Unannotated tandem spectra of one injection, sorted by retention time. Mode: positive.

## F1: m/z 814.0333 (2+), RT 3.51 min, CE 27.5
126.032 (0.02)
131.070 (0.03)
133.086 (0.30)
148.403 (0.02)
155.070 (0.04)
177.112 (0.09)
182.652 (0.02)
195.810 (0.02)
199.097 (0.02)
239.149 (0.04)
257.331 (0.03)
271.668 (0.03)
283.264 (1.00)
284.267 (0.20)
395.587 (0.03)
399.907 (0.03)
579.836 (0.04)
726.312 (0.03)

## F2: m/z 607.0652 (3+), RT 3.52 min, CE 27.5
133.086 (0.53)
146.865 (0.45)
163.336 (0.43)
163.367 (0.45)
197.321 (0.58)
262.791 (0.61)
419.598 (0.70)
446.037 (0.75)
1515.184 (1.00)
1517.110 (0.85)

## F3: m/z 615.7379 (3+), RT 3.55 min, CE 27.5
133.086 (0.37)
177.112 (0.10)
221.141 (0.07)
309.280 (1.00)
310.284 (0.07)
557.166 (0.68)
657.201 (0.15)
733.276 (0.08)
767.637 (0.09)
862.902 (0.10)
932.283 (0.09)
1374.112 (0.10)

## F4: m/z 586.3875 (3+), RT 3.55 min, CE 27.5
122.332 (0.24)
201.370 (0.36)
229.596 (0.32)
230.542 (0.32)
241.828 (0.32)
286.432 (0.34)
459.255 (0.48)
527.258 (1.00)
1497.353 (0.54)

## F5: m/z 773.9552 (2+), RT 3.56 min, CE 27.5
111.044 (0.10)
113.059 (0.06)
131.070 (0.08)
133.086 (1.00)
137.060 (0.07)
155.070 (0.08)
157.085 (0.03)
175.097 (0.08)
177.113 (0.26)
199.097 (0.05)
239.149 (0.08)
240.355 (0.03)
243.123 (0.04)
283.176 (0.08)
287.149 (0.08)
309.280 (0.81)
327.203 (0.05)
331.176 (0.05)
371.228 (0.06)
375.200 (0.06)
419.229 (0.04)
932.532 (0.05)

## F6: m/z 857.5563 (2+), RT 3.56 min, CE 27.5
123.427 (0.04)
124.416 (0.03)
127.214 (0.04)
130.442 (0.03)
133.087 (0.30)
145.372 (0.03)
150.710 (0.03)
155.070 (0.04)
160.780 (0.03)
177.113 (0.11)
177.740 (0.04)
201.108 (0.04)
203.213 (0.04)
275.698 (0.05)
283.264 (1.00)
309.281 (0.08)
310.283 (0.05)
339.628 (0.05)
345.748 (0.05)
446.650 (0.05)
574.172 (0.06)

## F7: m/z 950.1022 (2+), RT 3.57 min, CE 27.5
131.201 (0.06)
133.086 (0.31)
171.088 (0.08)
204.164 (0.08)
204.964 (0.08)
257.566 (0.09)
309.280 (1.00)
310.283 (0.11)
320.847 (0.11)
366.710 (0.12)

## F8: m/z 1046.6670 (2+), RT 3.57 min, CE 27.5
207.982 (0.25)
210.322 (0.23)
226.984 (0.22)
264.873 (0.25)
271.004 (0.25)
278.923 (0.27)
309.280 (1.00)
350.069 (0.25)
365.642 (0.29)
813.365 (0.38)
1213.218 (0.43)
1828.274 (0.39)

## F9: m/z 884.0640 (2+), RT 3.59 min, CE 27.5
131.071 (0.03)
133.086 (0.32)
134.089 (0.04)
155.071 (0.03)
175.097 (0.03)
177.112 (0.07)
179.633 (0.02)
183.757 (0.02)
199.338 (0.02)
258.437 (0.02)
309.280 (1.00)
310.283 (0.19)
419.233 (0.04)
722.684 (0.03)
1419.486 (0.03)
1491.096 (0.04)

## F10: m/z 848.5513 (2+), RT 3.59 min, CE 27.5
131.071 (0.03)
133.086 (0.28)
175.098 (0.02)
177.113 (0.09)
199.098 (0.02)
239.151 (0.03)
283.176 (0.02)
309.280 (1.00)
310.283 (0.03)
327.202 (0.02)
331.177 (0.03)
375.204 (0.02)

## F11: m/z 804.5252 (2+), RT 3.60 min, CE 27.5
111.045 (0.03)
113.059 (0.02)
131.071 (0.03)
133.086 (0.37)
137.060 (0.04)
155.071 (0.04)
175.097 (0.03)
177.113 (0.12)
199.097 (0.02)
221.138 (0.02)
239.150 (0.03)
243.123 (0.03)
283.176 (0.03)
287.149 (0.03)
309.280 (1.00)
310.283 (0.05)
327.202 (0.02)
331.175 (0.03)
375.202 (0.03)
419.229 (0.03)

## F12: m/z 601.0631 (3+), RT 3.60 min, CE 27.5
133.086 (0.40)
169.606 (0.12)
177.113 (0.17)
199.021 (0.13)
225.125 (0.12)
276.403 (0.19)
292.603 (0.14)
309.279 (1.00)
310.285 (0.15)
318.390 (0.17)
438.509 (0.15)
739.830 (0.18)
1730.967 (0.21)

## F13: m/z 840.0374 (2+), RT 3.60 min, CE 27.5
131.071 (0.03)
133.086 (0.36)
137.060 (0.03)
155.070 (0.05)
177.113 (0.12)
239.150 (0.03)
243.124 (0.02)
265.254 (0.02)
283.177 (0.04)
309.280 (1.00)
310.283 (0.06)
331.178 (0.03)
463.257 (0.03)
903.514 (0.02)

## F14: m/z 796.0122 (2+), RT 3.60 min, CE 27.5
111.044 (0.04)
113.060 (0.04)
131.070 (0.04)
133.086 (0.52)
137.060 (0.04)
155.070 (0.04)
175.096 (0.04)
177.113 (0.16)
195.123 (0.03)
199.097 (0.03)
221.139 (0.03)
239.150 (0.03)
243.123 (0.04)
283.175 (0.03)
287.149 (0.03)
309.280 (1.00)
310.284 (0.06)
331.176 (0.03)
375.203 (0.04)
419.229 (0.03)
463.258 (0.02)
507.282 (0.03)

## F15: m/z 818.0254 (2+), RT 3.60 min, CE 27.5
131.070 (0.04)
133.086 (0.43)
137.060 (0.04)
155.070 (0.05)
175.096 (0.02)
177.113 (0.11)
195.122 (0.02)
221.138 (0.02)
239.150 (0.02)
283.175 (0.03)
287.149 (0.03)
309.280 (1.00)
310.284 (0.09)
327.201 (0.02)
331.179 (0.03)
375.200 (0.03)
419.226 (0.02)
463.256 (0.02)

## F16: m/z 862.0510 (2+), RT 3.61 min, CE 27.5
133.086 (0.32)
137.060 (0.02)
177.113 (0.11)
199.096 (0.02)
283.176 (0.04)
309.280 (1.00)
310.284 (0.07)
327.202 (0.03)
331.179 (0.03)
348.542 (0.02)
419.230 (0.03)
455.603 (0.03)
462.584 (0.02)
463.257 (0.03)
556.701 (0.02)
686.956 (0.02)
1195.890 (0.03)

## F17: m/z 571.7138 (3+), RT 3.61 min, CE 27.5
119.417 (0.07)
121.201 (0.08)
131.183 (0.08)
132.884 (0.09)
136.622 (0.07)
144.828 (0.07)
155.240 (0.09)
163.239 (0.10)
184.074 (1.00)
379.138 (0.12)
445.272 (0.25)
463.858 (0.16)
504.349 (0.17)
512.286 (0.38)
513.290 (0.38)
669.615 (0.14)
1347.408 (0.16)

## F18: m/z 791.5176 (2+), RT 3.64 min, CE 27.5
121.137 (0.04)
124.969 (0.03)
125.458 (0.03)
133.086 (0.24)
139.007 (0.03)
177.113 (0.06)
193.860 (0.04)
283.264 (1.00)
284.269 (0.07)
287.415 (0.05)
483.974 (0.06)
663.998 (0.07)
852.229 (0.07)

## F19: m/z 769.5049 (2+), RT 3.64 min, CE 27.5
133.086 (0.32)
141.113 (0.06)
142.213 (0.06)
174.924 (0.08)
176.737 (0.06)
184.151 (0.06)
283.264 (1.00)
341.380 (0.08)
627.171 (0.08)
712.946 (0.07)
1004.063 (0.09)
1398.356 (0.08)

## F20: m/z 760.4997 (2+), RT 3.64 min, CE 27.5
109.102 (0.02)
111.045 (0.05)
113.060 (0.04)
131.071 (0.03)
133.086 (0.57)
137.060 (0.05)
155.070 (0.05)
157.087 (0.02)
175.097 (0.04)
177.113 (0.18)
195.123 (0.03)
199.098 (0.03)
221.139 (0.03)
239.149 (0.05)
243.124 (0.04)
283.177 (0.04)
287.149 (0.04)
309.280 (1.00)
310.282 (0.06)
327.202 (0.03)
331.176 (0.03)
375.203 (0.04)

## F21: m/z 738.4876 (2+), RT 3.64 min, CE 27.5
111.045 (0.07)
113.060 (0.05)
121.102 (0.03)
130.087 (0.03)
131.071 (0.07)
133.086 (0.67)
135.117 (0.03)
137.061 (0.03)
155.071 (0.06)
175.097 (0.06)
177.113 (0.19)
195.123 (0.04)
199.098 (0.03)
239.149 (0.05)
243.123 (0.03)
283.176 (0.07)
287.150 (0.05)
309.280 (1.00)
310.282 (0.06)
327.203 (0.03)
331.176 (0.03)
375.204 (0.04)

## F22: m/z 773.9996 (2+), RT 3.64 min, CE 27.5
111.044 (0.04)
113.060 (0.02)
131.070 (0.03)
133.086 (0.47)
135.117 (0.02)
137.060 (0.03)
155.070 (0.03)
175.097 (0.03)
177.113 (0.13)
283.177 (0.04)
287.151 (0.04)
309.280 (1.00)
310.283 (0.03)
371.228 (0.02)
375.204 (0.04)

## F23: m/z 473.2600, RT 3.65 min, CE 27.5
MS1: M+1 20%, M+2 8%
70.028 (0.13)
91.952 (0.73)
146.982 (0.43)
239.828 (0.18)
448.356 (0.20)
473.266 (1.00)

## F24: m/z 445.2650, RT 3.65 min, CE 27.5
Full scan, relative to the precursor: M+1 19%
55.996 (0.20)
88.063 (0.27)
91.949 (0.75)
224.217 (0.28)
397.827 (0.26)
445.270 (1.00)

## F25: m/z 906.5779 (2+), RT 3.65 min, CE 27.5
133.086 (0.30)
151.369 (0.05)
177.112 (0.09)
228.844 (0.08)
241.238 (0.07)
286.860 (0.08)
309.280 (1.00)
310.284 (0.14)
576.670 (0.09)
679.234 (0.09)
1003.435 (0.11)
1170.401 (0.11)
1545.655 (0.10)

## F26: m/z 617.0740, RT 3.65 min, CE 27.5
62.018 (0.05)
89.060 (0.05)
91.949 (0.06)
91.954 (0.06)
97.044 (0.03)
190.008 (0.03)
337.701 (0.04)
526.237 (0.03)
539.290 (0.03)
544.158 (0.05)
557.166 (0.10)
558.168 (1.00)
560.344 (0.03)

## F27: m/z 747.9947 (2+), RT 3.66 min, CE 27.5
113.061 (0.08)
133.086 (0.45)
283.264 (1.00)
284.268 (0.18)
309.280 (0.19)
526.345 (0.09)
742.529 (0.09)
924.981 (0.09)
1066.788 (0.09)

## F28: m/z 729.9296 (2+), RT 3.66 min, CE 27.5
111.045 (0.09)
113.060 (0.07)
117.092 (0.03)
131.071 (0.05)
133.086 (0.73)
135.118 (0.05)
137.061 (0.08)
155.072 (0.10)
175.098 (0.03)
177.113 (0.18)
199.096 (0.04)
239.150 (0.07)
243.124 (0.05)
283.178 (0.04)
287.149 (0.04)
309.280 (1.00)
310.283 (0.05)
331.177 (0.04)
375.202 (0.05)
377.226 (0.03)
515.350 (0.04)
1396.963 (0.03)

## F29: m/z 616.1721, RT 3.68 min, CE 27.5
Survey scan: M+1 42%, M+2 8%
61.907 (0.02)
70.997 (0.01)
86.012 (0.01)
89.060 (0.03)
91.949 (0.02)
91.955 (0.01)
133.087 (0.01)
155.004 (0.01)
251.908 (0.01)
309.280 (0.02)
557.166 (0.29)
616.179 (1.00)

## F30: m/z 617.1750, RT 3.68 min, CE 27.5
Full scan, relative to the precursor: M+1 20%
53.962 (0.01)
62.018 (0.01)
84.070 (0.01)
89.060 (0.01)
91.948 (0.01)
91.953 (0.02)
195.038 (0.01)
293.738 (0.01)
305.711 (0.01)
309.280 (0.01)
557.168 (0.02)
558.169 (0.26)
617.182 (1.00)

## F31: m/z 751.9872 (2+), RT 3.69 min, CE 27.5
111.045 (0.05)
113.060 (0.05)
117.092 (0.02)
121.102 (0.02)
131.071 (0.04)
133.086 (0.44)
137.060 (0.04)
155.071 (0.04)
177.113 (0.12)
199.098 (0.05)
239.149 (0.03)
243.122 (0.03)
265.254 (0.03)
283.177 (0.04)
287.150 (0.03)
309.280 (1.00)
310.284 (0.02)
327.202 (0.02)
331.174 (0.03)
432.832 (0.02)
446.941 (0.02)
1390.097 (0.03)

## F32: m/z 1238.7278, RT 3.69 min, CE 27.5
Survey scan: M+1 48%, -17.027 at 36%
87.044 (0.48)
89.060 (1.00)
91.948 (0.64)
91.954 (0.69)
93.955 (0.29)
95.049 (0.31)
103.939 (0.30)
118.999 (0.27)
133.086 (0.87)
177.112 (0.45)
308.847 (0.33)
309.279 (0.42)
343.152 (0.32)
389.781 (0.35)
1069.644 (0.35)
1177.753 (0.31)
1214.526 (0.38)

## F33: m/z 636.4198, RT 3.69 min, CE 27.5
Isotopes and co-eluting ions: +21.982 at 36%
59.924 (0.03)
61.996 (0.03)
63.919 (0.04)
86.097 (0.06)
91.951 (0.17)
99.902 (0.04)
172.886 (0.04)
177.845 (0.04)
184.074 (1.00)
205.243 (0.04)

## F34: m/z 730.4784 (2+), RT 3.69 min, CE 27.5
109.102 (0.05)
111.045 (0.05)
113.061 (0.04)
124.792 (0.03)
131.071 (0.03)
133.086 (0.59)
134.091 (0.03)
137.061 (0.04)
139.076 (0.03)
155.071 (0.05)
177.113 (0.16)
184.075 (0.04)
195.124 (0.05)
244.129 (0.03)
283.176 (0.03)
287.152 (0.05)
309.280 (1.00)
310.284 (0.22)
311.292 (0.03)
331.177 (0.04)
375.205 (0.05)
1271.733 (0.04)

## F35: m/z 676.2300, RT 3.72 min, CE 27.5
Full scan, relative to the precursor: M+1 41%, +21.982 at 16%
91.953 (0.02)
557.166 (0.11)
616.179 (1.00)
657.203 (0.03)

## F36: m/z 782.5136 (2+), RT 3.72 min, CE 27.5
111.044 (0.03)
131.070 (0.02)
133.086 (0.26)
137.059 (0.02)
155.070 (0.02)
177.113 (0.09)
199.097 (0.02)
239.150 (0.03)
243.123 (0.03)
283.176 (0.02)
287.150 (0.03)
309.280 (1.00)
310.283 (0.06)
331.176 (0.03)
375.204 (0.03)

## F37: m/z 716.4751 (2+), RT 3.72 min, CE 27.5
111.044 (0.04)
131.071 (0.04)
133.086 (0.52)
137.060 (0.03)
138.377 (0.03)
155.071 (0.05)
177.113 (0.13)
184.074 (0.05)
187.042 (0.03)
195.123 (0.03)
199.097 (0.05)
215.127 (0.03)
239.149 (0.03)
265.253 (0.03)
287.149 (0.03)
309.280 (1.00)
310.283 (0.05)
350.890 (0.03)
354.024 (0.02)
519.460 (0.02)
551.386 (0.03)
607.594 (0.03)

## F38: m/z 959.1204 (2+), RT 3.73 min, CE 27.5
133.086 (0.40)
139.634 (0.07)
140.686 (0.07)
151.569 (0.07)
160.697 (0.08)
163.737 (0.07)
164.462 (0.08)
177.112 (0.10)
181.099 (0.11)
257.471 (0.12)
299.580 (0.12)
309.280 (1.00)
310.286 (0.16)
311.297 (0.27)
323.859 (0.12)
482.323 (0.12)
545.194 (0.11)
944.395 (0.13)
1415.894 (0.17)
1657.388 (0.14)

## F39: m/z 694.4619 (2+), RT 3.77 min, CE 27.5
120.673 (0.05)
121.102 (0.05)
133.086 (0.36)
177.113 (0.13)
184.074 (0.05)
276.410 (0.05)
287.151 (0.07)
299.184 (0.05)
309.280 (1.00)
331.175 (0.08)
375.204 (0.05)
561.026 (0.05)
802.909 (0.06)

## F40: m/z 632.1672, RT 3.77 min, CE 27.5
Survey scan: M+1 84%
60.048 (0.29)
79.075 (0.28)
91.950 (0.79)
164.871 (0.33)
240.025 (0.36)
540.097 (0.33)
632.167 (1.00)

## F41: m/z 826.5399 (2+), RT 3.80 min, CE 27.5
133.086 (0.29)
155.070 (0.03)
175.097 (0.03)
177.113 (0.09)
195.123 (0.02)
221.139 (0.02)
283.176 (0.03)
309.280 (1.00)
310.282 (0.04)
311.295 (0.04)
375.202 (0.03)
683.602 (0.02)
839.050 (0.02)
1497.932 (0.03)

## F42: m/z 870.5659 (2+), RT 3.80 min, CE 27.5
131.071 (0.02)
133.086 (0.37)
155.070 (0.02)
177.112 (0.09)
184.074 (0.06)
309.280 (1.00)
310.283 (0.05)
311.295 (0.16)
445.961 (0.03)
556.703 (0.04)
867.772 (0.04)

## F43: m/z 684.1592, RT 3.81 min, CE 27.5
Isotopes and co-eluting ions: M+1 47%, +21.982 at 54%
58.940 (0.40)
70.059 (0.43)
72.080 (0.52)
89.060 (0.92)
91.948 (0.99)
91.953 (1.00)
133.086 (0.59)
146.190 (0.46)
173.816 (0.50)
183.850 (0.59)
192.131 (0.48)
270.272 (0.55)
330.388 (0.52)
493.313 (0.58)
521.141 (0.99)

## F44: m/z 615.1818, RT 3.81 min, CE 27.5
86.097 (0.26)
91.949 (0.33)
91.954 (0.42)
136.836 (0.16)
146.982 (0.62)
179.839 (0.19)
227.172 (0.16)
327.102 (0.18)
342.310 (0.32)
427.897 (0.17)
488.283 (0.40)
552.078 (0.20)
556.176 (0.24)
615.190 (1.00)

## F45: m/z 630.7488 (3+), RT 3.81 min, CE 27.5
137.259 (0.45)
170.446 (0.58)
262.005 (0.78)
281.427 (0.65)
302.726 (0.80)
527.210 (1.00)

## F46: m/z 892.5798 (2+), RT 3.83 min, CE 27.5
133.086 (0.46)
146.234 (0.08)
177.113 (0.13)
184.074 (0.46)
185.077 (0.11)
224.370 (0.08)
232.789 (0.09)
233.835 (0.09)
240.967 (0.10)
268.153 (0.10)
309.281 (1.00)
310.283 (0.19)
356.328 (0.12)
483.033 (0.14)
532.850 (0.12)
548.881 (0.13)
916.559 (0.14)
1755.935 (0.19)

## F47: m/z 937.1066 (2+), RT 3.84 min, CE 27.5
133.086 (0.36)
178.083 (0.27)
303.214 (0.32)
309.281 (1.00)
346.896 (0.31)
696.915 (0.40)
851.033 (0.45)
1098.896 (0.46)
1470.725 (0.46)
1535.379 (0.43)

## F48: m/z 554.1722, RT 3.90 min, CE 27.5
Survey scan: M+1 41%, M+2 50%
91.951 (1.00)
104.108 (0.48)
129.975 (0.47)
184.074 (0.79)
377.386 (0.46)
393.836 (0.52)
424.841 (0.49)
438.696 (0.48)
449.675 (0.50)
536.039 (0.55)

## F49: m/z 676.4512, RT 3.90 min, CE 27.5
86.051 (0.02)
86.097 (0.04)
91.949 (0.03)
149.832 (0.03)
184.074 (0.82)
229.967 (0.02)
557.164 (0.09)
616.180 (1.00)
616.284 (0.04)

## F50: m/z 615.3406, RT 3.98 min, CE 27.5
82.933 (0.23)
87.108 (0.20)
91.953 (0.57)
104.107 (0.99)
384.456 (0.28)
469.007 (0.28)
488.283 (1.00)
547.353 (0.35)

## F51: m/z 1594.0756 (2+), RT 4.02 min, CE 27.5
487.281 (0.65)
488.285 (0.19)
538.389 (0.04)
546.355 (1.00)
547.358 (0.37)
1069.723 (0.10)
1070.726 (0.09)

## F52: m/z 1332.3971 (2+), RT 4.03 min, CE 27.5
341.307 (0.02)
487.281 (0.85)
488.285 (0.25)
489.288 (0.02)
538.388 (0.04)
546.355 (1.00)
547.358 (0.34)
548.361 (0.04)
1069.722 (0.07)
1070.725 (0.06)

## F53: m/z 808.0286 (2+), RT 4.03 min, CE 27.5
114.077 (0.34)
184.073 (0.65)
207.588 (0.48)
207.609 (0.66)
243.780 (0.49)
278.379 (0.51)
347.094 (0.55)
487.282 (1.00)
614.890 (0.77)
709.685 (0.74)
1010.534 (0.77)
1427.330 (0.81)

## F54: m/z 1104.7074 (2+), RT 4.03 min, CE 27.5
487.206 (0.02)
487.281 (0.93)
488.284 (0.35)
489.287 (0.07)
492.833 (0.02)
538.388 (0.02)
546.355 (1.00)
547.358 (0.47)
548.363 (0.07)
798.265 (0.02)
989.597 (0.03)
1069.719 (0.07)
1070.721 (0.06)
1566.855 (0.03)

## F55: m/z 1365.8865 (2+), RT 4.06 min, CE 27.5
487.281 (0.62)
487.354 (0.02)
488.283 (0.08)
538.392 (0.03)
546.355 (1.00)
547.360 (0.17)
988.612 (0.03)
1069.718 (0.12)
1070.721 (0.05)

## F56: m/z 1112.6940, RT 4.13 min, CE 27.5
78.947 (0.10)
91.098 (0.09)
91.948 (0.22)
91.954 (0.40)
104.107 (1.00)
117.996 (0.13)
153.869 (0.10)
190.801 (0.15)
210.189 (0.12)
487.279 (0.44)
546.354 (0.28)
715.751 (0.13)

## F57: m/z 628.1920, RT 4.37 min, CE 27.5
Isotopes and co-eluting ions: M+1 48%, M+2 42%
91.948 (0.55)
91.953 (0.84)
104.107 (0.70)
107.086 (0.31)
262.007 (0.37)
296.258 (0.37)
320.241 (0.36)
358.113 (0.35)
371.414 (0.35)
501.298 (1.00)

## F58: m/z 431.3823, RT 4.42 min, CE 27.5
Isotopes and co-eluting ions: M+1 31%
91.949 (0.94)
91.954 (1.00)
184.164 (0.84)
254.140 (0.77)
287.009 (0.90)
327.154 (0.99)

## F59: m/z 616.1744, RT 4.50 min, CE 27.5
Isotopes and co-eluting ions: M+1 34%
91.949 (0.30)
96.005 (0.09)
158.102 (0.12)
258.223 (0.10)
260.035 (0.11)
282.946 (0.12)
557.166 (0.26)
616.179 (1.00)

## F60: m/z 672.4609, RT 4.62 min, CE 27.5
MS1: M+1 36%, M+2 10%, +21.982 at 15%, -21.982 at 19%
62.061 (0.16)
91.949 (0.30)
91.955 (0.24)
108.101 (0.15)
179.865 (0.16)
219.175 (0.43)
285.127 (0.17)
313.276 (0.75)
672.466 (1.00)

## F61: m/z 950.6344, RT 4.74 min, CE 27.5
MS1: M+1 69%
87.044 (0.04)
89.060 (0.11)
91.949 (0.10)
91.955 (0.06)
100.086 (0.03)
133.087 (0.06)
203.107 (0.07)
221.118 (0.04)
259.170 (1.00)
259.198 (0.04)
309.278 (0.05)
415.180 (0.05)
452.073 (0.03)
527.420 (0.03)

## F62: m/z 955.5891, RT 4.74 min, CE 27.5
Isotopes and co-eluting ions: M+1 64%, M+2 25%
89.060 (0.13)
91.949 (0.09)
91.954 (0.05)
99.974 (0.04)
133.087 (0.07)
251.207 (0.05)
309.279 (0.08)
521.552 (0.06)
955.593 (1.00)

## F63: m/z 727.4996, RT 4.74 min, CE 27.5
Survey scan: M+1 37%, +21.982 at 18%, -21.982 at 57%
89.060 (0.05)
91.949 (0.07)
91.954 (0.06)
120.967 (0.06)
219.176 (0.07)
346.333 (0.07)
381.050 (0.04)
442.190 (0.04)
448.283 (0.27)
466.294 (1.00)
509.334 (0.15)
544.413 (0.06)
692.835 (0.04)
704.643 (0.04)

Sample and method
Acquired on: Thermo Q Exactive Orbitrap
Study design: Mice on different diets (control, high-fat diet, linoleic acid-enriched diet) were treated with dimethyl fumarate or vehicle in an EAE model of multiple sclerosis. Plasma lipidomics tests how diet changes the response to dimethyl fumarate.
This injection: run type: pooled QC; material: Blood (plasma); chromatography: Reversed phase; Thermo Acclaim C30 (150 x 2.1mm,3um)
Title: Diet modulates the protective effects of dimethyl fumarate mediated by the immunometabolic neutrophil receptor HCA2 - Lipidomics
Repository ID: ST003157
